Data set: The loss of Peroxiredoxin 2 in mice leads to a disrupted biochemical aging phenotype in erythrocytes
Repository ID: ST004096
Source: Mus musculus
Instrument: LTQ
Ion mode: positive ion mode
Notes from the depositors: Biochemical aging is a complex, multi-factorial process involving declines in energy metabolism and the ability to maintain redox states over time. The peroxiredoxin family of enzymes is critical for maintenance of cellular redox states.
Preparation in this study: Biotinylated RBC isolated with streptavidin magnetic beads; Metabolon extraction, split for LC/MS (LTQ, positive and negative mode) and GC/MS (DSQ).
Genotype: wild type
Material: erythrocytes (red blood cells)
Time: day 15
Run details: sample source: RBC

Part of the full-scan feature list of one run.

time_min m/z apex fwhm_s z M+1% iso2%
0.66 482.8 7.9e3 6 - - -
0.66 126.1 5.1e4 2 - - -
0.66 224.0 2.9e4 2 - - -
0.66 215.2 2.0e4 2 - - -
0.66 130.3 2.0e4 7 - - -
0.66 346.1 1.7e4 6 - - -
0.66 263.0 1.5e4 3 - - -
0.66 443.8 1.2e4 3 - - -
0.66 321.0 1.1e4 3 - - -
0.67 117.0 7.6e4 4 - - -
0.67 99.2 6.7e4 4 - - -
0.67 383.6 5.9e4 3 - - -
0.67 225.2 5.6e4 1 - - -
0.67 312.9 4.1e4 2 1 25 16
0.67 228.1 3.9e4 2 - - -
0.67 309.1 3.8e4 2 1 24 -
0.67 197.1 2.7e4 5 - - -
0.67 308.1 2.1e4 1 - - -
0.67 413.1 2.0e4 3 1 34 -
0.67 382.7 1.7e4 3 - - -
0.67 302.0 1.3e4 3 - - -
0.67 212.2 1.1e4 3 - - -
0.67 385.4 1.0e4 2 - - -
0.68 276.5 3.4e4 2 - - -
0.68 307.0 2.0e4 3 - - -
0.68 302.8 1.6e4 3 - - -
0.68 162.1 7.5e4 2 - - -
0.68 471.6 3.5e4 3 - - -
0.68 383.9 2.3e4 4 - - -
0.68 261.1 1.3e4 2 - - -
0.68 335.0 9.9e3 3 - - -
0.69 188.0 7.1e4 3 - - -
0.69 355.0 2.4e4 3 - - -
0.69 172.1 1.8e4 4 - - -
0.69 360.0 1.8e4 2 - - -
0.69 251.1 1.5e4 6 - - -
0.69 218.2 1.4e4 5 - - -
0.70 220.0 7.4e4 3 1 24 -
0.70 187.2 5.3e4 4 - - -
0.70 248.1 4.7e4 2 - - -
0.70 284.2 2.7e4 4 - - -
0.70 200.2 1.8e4 2 - - -
0.70 267.0 1.3e4 4 - - -
0.70 299.1 8.9e3 9 - - -
0.70 121.1 4.3e4 2 - - -
0.70 115.2 1.5e4 9 - - -
0.70 283.1 1.0e4 11 - - -
0.70 252.2 8.3e3 3 - - -
0.71 278.2 1.5e4 3 - - -
0.72 159.1 3.4e4 3 - - -
0.72 346.0 1.4e4 2 - - -
0.72 113.1 1.3e4 6 - - -
0.72 230.1 1.1e4 3 - - -
0.72 146.1 5.9e4 2 - - -
0.73 138.1 4.6e4 2 - - -
0.74 455.0 3.2e4 3 1 14 -
0.74 323.1 2.7e4 3 - - -
0.75 373.2 2.6e4 6 - - -
0.75 272.1 2.2e4 4 - - -
0.75 379.3 1.7e4 3 1 26 15
0.75 454.1 1.1e4 3 - - -
0.75 310.1 2.0e4 5 1 26 -
0.76 162.1 6.7e4 2 - - -
0.76 302.9 1.2e4 3 - - -
0.76 336.9 8.6e3 5 - - -
0.77 244.1 2.4e4 2 - - -
0.77 370.3 2.1e4 4 - - -
0.77 509.8 1.5e4 2 1 27 5
0.77 247.1 1.2e4 8 - - -
0.78 369.3 3.6e4 7 - - -
0.78 344.8 1.8e4 2 - - -
0.79 144.1 2.4e4 2 - - -
0.79 184.1 1.6e4 3 - - -
0.79 684.1 1.1e4 2 - - -
0.79 411.1 1.1e4 3 - - -
0.79 268.1 1.8e4 2 - - -
0.79 252.1 1.4e4 3 - - -
0.79 686.1 1.2e4 2 1 24 30
0.82 346.0 1.5e4 3 - - -
0.82 246.1 4.8e4 5 - - -
0.82 296.1 1.0e4 4 - - -
0.83 175.1 5.4e4 3 1 19 -
0.83 245.1 9.1e3 7 - - -
0.84 269.0 3.4e4 2 1 18 -
0.85 308.9 2.4e4 3 - - -
0.85 292.0 1.8e4 3 - - -
0.85 314.1 1.2e4 4 - - -
0.85 411.8 8.9e3 3 - - -
0.85 293.1 8.1e3 7 - - -
0.88 301.1 8.2e3 4 - - -
0.88 336.1 2.0e4 6 - - -
0.88 577.9 1.1e4 2 1 13 -
0.90 278.1 3.8e4 3 - - -
0.92 248.1 1.3e4 2 - - -
0.93 249.1 3.7e4 2 - - -
0.95 411.3 1.5e4 7 - - -
0.95 329.3 8.0e3 3 - - -
0.96 487.1 1.3e4 2 - - -
0.99 219.1 7.2e4 2 1 14 -
0.99 162.1 2.1e4 2 - - -
0.99 224.1 1.5e4 5 - - -
0.99 240.1 1.0e4 3 - - -
1.00 133.1 4.1e4 2 - - -
1.00 218.1 1.6e4 3 - - -
1.00 274.1 1.1e4 2 - - -
1.00 256.2 9.2e3 11 - - -
1.00 233.2 8.9e3 3 - - -
1.01 484.3 4.8e4 4 1 30 6
1.01 216.2 8.3e3 9 - - -
1.02 428.0 3.2e4 10 1 19 9
1.03 130.1 3.2e4 2 - - -
1.03 437.2 1.0e4 2 - - -
1.04 526.9 2.3e4 9 - - -
1.04 189.1 1.3e4 4 - - -
1.05 409.1 2.9e4 2 1 31 -
1.06 203.2 4.5e4 3 - - -
1.06 487.1 1.1e4 2 1 29 -
1.08 563.1 2.2e4 2 - - -
1.08 535.1 1.9e4 2 1 34 19
1.09 563.8 6.5e4 2 1 29 6
1.09 229.9 3.6e4 2 - - -
1.09 192.1 2.4e4 2 - - -
1.09 357.0 1.6e4 2 1 39 -
1.09 231.0 1.4e4 2 - - -
1.09 356.3 1.4e4 2 - - -
1.09 315.0 8.9e3 2 1 30 -
1.09 481.9 8.8e3 2 - - -
1.10 208.0 1.5e4 4 - - -
1.10 275.9 1.3e4 3 - - -
1.10 221.1 1.1e4 5 - - -
1.10 158.2 1.1e4 4 - - -
1.10 134.1 7.8e3 8 - - -
1.10 279.9 2.5e4 3 - - -
1.10 391.0 1.6e4 28 - - -
1.10 325.3 1.4e4 28 - - -
1.11 247.1 3.2e4 3 - - -
1.11 221.9 2.6e4 2 - - -
1.12 546.4 3.7e4 2 - - -
1.12 212.1 2.3e4 3 - - -
1.12 191.1 1.7e4 3 - - -
1.12 381.9 1.3e4 3 - - -
1.12 296.3 1.0e4 3 - - -
1.12 108.2 8.6e3 3 - - -
1.12 175.1 3.4e4 2 - - -
1.12 579.5 2.2e4 2 - - -
1.12 307.2 1.9e4 3 - - -
1.12 109.1 1.5e4 2 - - -
1.12 605.7 8.4e3 3 - - -
1.12 232.1 8.3e3 5 - - -
1.12 351.1 7.9e3 4 - - -
1.12 464.8 7.9e3 2 - - -
1.13 212.9 4.2e4 2 - - -
1.13 287.0 2.1e4 2 - - -
1.13 375.3 1.5e4 3 - - -
1.13 661.8 1.2e4 2 - - -
1.13 610.1 1.1e4 2 - - -
1.13 326.8 1.1e4 4 - - -
1.13 265.8 9.8e3 2 - - -
1.14 252.1 1.3e4 3 - - -
1.14 302.7 1.3e4 3 - - -
1.14 302.0 1.0e4 4 - - -
1.14 301.2 8.9e3 3 - - -
1.14 290.1 1.3e4 5 - - -
1.14 411.5 1.2e4 2 - - -
1.15 392.9 1.4e4 2 - - -
1.15 364.1 1.3e4 1 - - -
1.16 700.9 1.3e4 2 - - -
1.16 668.1 1.1e4 1 - - -
1.17 292.2 4.0e4 2 1 13 14
1.17 655.9 2.1e4 2 - - -
1.18 443.6 4.8e4 2 1 23 8
1.18 289.1 2.1e4 3 - - -
1.18 330.0 1.8e4 6 - - -
1.18 273.1 1.6e4 4 - - -
1.18 442.9 1.4e4 3 - - -
1.18 272.2 8.7e3 2 - - -
1.18 412.1 1.3e4 5 - - -
1.19 178.1 1.9e4 20 - - -
1.19 215.1 1.3e4 10 - - -
1.19 236.0 1.0e4 4 - - -
1.20 179.1 1.3e4 19 - - -
1.20 233.2 8.9e3 11 - - -
1.21 197.0 2.4e4 11 - - -
1.21 744.0 2.3e4 4 1 31 12
1.21 159.1 1.9e4 14 - - -
1.21 148.2 1.7e4 11 - - -
1.21 225.0 8.7e3 10 - - -
1.23 181.1 5.5e4 33 - - -
1.24 685.9 1.4e4 2 1 29 11
1.24 701.9 1.0e4 2 - - -
1.24 349.0 3.3e4 4 1 18 -
1.24 354.2 9.3e3 10 - - -
1.24 762.6 9.2e3 2 - - -
1.24 333.3 8.8e3 4 - - -
1.25 411.3 1.3e4 3 - - -
1.26 383.1 5.2e4 2 1 23 -
1.26 205.1 3.6e4 11 - - -
1.26 247.1 1.8e4 3 - - -
1.26 158.2 1.1e4 10 - - -
1.26 209.9 3.5e4 10 - - -
